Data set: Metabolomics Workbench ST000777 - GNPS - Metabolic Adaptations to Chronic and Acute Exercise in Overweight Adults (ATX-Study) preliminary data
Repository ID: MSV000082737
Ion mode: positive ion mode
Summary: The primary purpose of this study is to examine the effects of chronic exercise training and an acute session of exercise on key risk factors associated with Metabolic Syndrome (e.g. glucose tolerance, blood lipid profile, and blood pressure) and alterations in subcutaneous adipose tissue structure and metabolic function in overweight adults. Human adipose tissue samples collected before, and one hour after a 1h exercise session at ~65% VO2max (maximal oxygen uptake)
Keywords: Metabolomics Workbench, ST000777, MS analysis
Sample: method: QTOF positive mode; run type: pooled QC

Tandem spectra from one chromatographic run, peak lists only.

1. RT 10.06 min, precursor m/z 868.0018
strong (>30%): 88.114
medium (5-30%): 89.115 579.517 550.485 580.510 553.526 864.715 552.515 573.474 578.523
weak (<5%): 265.266 580.530

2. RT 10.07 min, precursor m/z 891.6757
strong (>30%): 891.682
medium (5-30%): 88.113 604.535 603.527
weak (<5%): 89.116 578.523 575.492 577.505 577.527 576.503 889.023 874.718 88.074 578.496 635.503

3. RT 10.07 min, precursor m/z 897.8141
strong (>30%): 600.507 880.747 602.523 598.491 599.504 601.520 597.488
medium (5-30%): 576.506 862.738 624.506 575.505
weak (<5%): 261.223 337.275

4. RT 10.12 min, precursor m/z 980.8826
strong (>30%): 102.128
medium (5-30%): 963.735 100.113 945.810 963.696
weak (<5%): 291.233

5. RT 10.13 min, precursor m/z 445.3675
strong (>30%): 445.367
medium (5-30%): 428.315 316.186 427.369
weak (<5%): 57.074

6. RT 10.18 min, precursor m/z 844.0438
strong (>30%): 770.724 770.700
medium (5-30%): 262.245 123.112

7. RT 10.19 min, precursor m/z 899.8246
strong (>30%): 602.521 600.506 601.518 882.761 599.502
medium (5-30%): 604.537
weak (<5%): 864.752

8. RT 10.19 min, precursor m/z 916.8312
strong (>30%): 916.829
medium (5-30%): 88.113 605.551
weak (<5%): 899.775 603.538 601.527 602.520 615.487 913.914 600.516

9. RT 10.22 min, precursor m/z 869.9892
strong (>30%): 782.577 599.504 730.712 588.613
medium (5-30%): 768.757 572.477

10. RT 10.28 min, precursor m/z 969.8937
strong (>30%): 88.113
medium (5-30%): 89.117 903.735
weak (<5%): 952.799

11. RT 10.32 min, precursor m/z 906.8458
strong (>30%): 906.844 102.129
weak (<5%): 623.506

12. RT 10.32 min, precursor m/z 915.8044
strong (>30%): 915.811 611.879 612.885
medium (5-30%): 610.874 613.887
weak (<5%): 617.544 59.063

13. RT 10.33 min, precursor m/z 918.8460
strong (>30%): 918.849 88.114
medium (5-30%): 613.893 614.894
weak (<5%): 612.887

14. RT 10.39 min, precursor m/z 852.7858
strong (>30%): 852.785
medium (5-30%): 578.520 579.525 553.512 577.515 552.502 554.511
weak (<5%): 606.544 552.529 551.490 551.517 555.517 581.525 580.519 835.759 581.549 635.581 550.491 266.262

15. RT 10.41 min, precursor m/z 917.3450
strong (>30%): 612.885 917.345 613.891
medium (5-30%): 611.878 614.895

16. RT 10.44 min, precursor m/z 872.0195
strong (>30%): 854.717 589.514 574.494 591.528 601.499 576.507 601.521 576.487 577.518 598.503 597.492
medium (5-30%): 574.597 784.602 603.533 575.502 572.573 798.750 574.468 550.495 600.489 853.729 815.799 615.502 600.519 574.611 573.482

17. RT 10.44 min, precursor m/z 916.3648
strong (>30%): 611.880 612.887
medium (5-30%): 613.892 610.869
weak (<5%): 614.894

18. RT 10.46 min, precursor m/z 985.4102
strong (>30%): 102.128 985.411
medium (5-30%): 88.114
weak (<5%): 100.113 103.133

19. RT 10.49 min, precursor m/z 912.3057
strong (>30%): 591.536 912.311 895.773
medium (5-30%): 625.519 613.525 611.507 894.869 632.636 608.857 905.758 614.622 287.235 565.516 894.898 609.877 905.727 203.177 627.544 639.529 607.868 610.874 599.515
weak (<5%): 607.850 655.563 895.805 327.287 612.897 605.557

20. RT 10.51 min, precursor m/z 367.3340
strong (>30%): 367.337
medium (5-30%): 88.114 185.141 280.094 227.185 145.101 280.083
weak (<5%): 194.087 91.056 144.088 127.083 245.226 100.119 201.159 159.114 183.111 123.077

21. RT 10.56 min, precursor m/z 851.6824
strong (>30%): 578.524 552.508 577.520 551.505
medium (5-30%): 550.491

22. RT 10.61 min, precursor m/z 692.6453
strong (>30%): 370.355 369.351 371.359
weak (<5%): 147.119

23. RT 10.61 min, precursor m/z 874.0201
strong (>30%): 576.506 575.504 600.504 856.749 599.507 574.493
medium (5-30%): 786.604 573.492 578.518 856.857 574.595 602.511 591.523 577.534 601.522 603.555 577.518 574.610 786.637 184.077 551.499
weak (<5%): 838.701 263.243 599.531 604.523

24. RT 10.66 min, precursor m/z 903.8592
strong (>30%): 604.537 603.534 602.521 606.552
medium (5-30%): 601.518 605.549 886.793 630.552

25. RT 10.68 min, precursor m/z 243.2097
strong (>30%): 243.210 147.117
medium (5-30%): 201.118 183.003 121.103 98.975

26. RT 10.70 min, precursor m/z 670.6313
strong (>30%): 371.358 372.362 670.634 370.356
medium (5-30%): 373.372 217.184 288.275 373.358 370.370 369.348 369.363
weak (<5%): 244.213 137.125 229.204

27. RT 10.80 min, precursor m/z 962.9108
strong (>30%): 962.910
medium (5-30%): 102.129
weak (<5%): 739.653 945.813 959.756 605.534 100.113

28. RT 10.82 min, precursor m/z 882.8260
strong (>30%): 882.833
medium (5-30%): 608.565 581.539 579.532 609.577 552.511 580.535 553.522 605.554 582.542 583.556 609.553
weak (<5%): 607.577 577.518 606.562 607.557 583.534 582.521 577.552 578.518 551.501 607.610

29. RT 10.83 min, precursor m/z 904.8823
strong (>30%): 605.548 603.533 607.565
medium (5-30%): 631.566 575.504 577.519 887.806

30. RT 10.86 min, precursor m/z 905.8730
strong (>30%): 606.553 604.536 605.549 603.533
medium (5-30%): 608.567 607.567 632.568
weak (<5%): 631.565 576.505
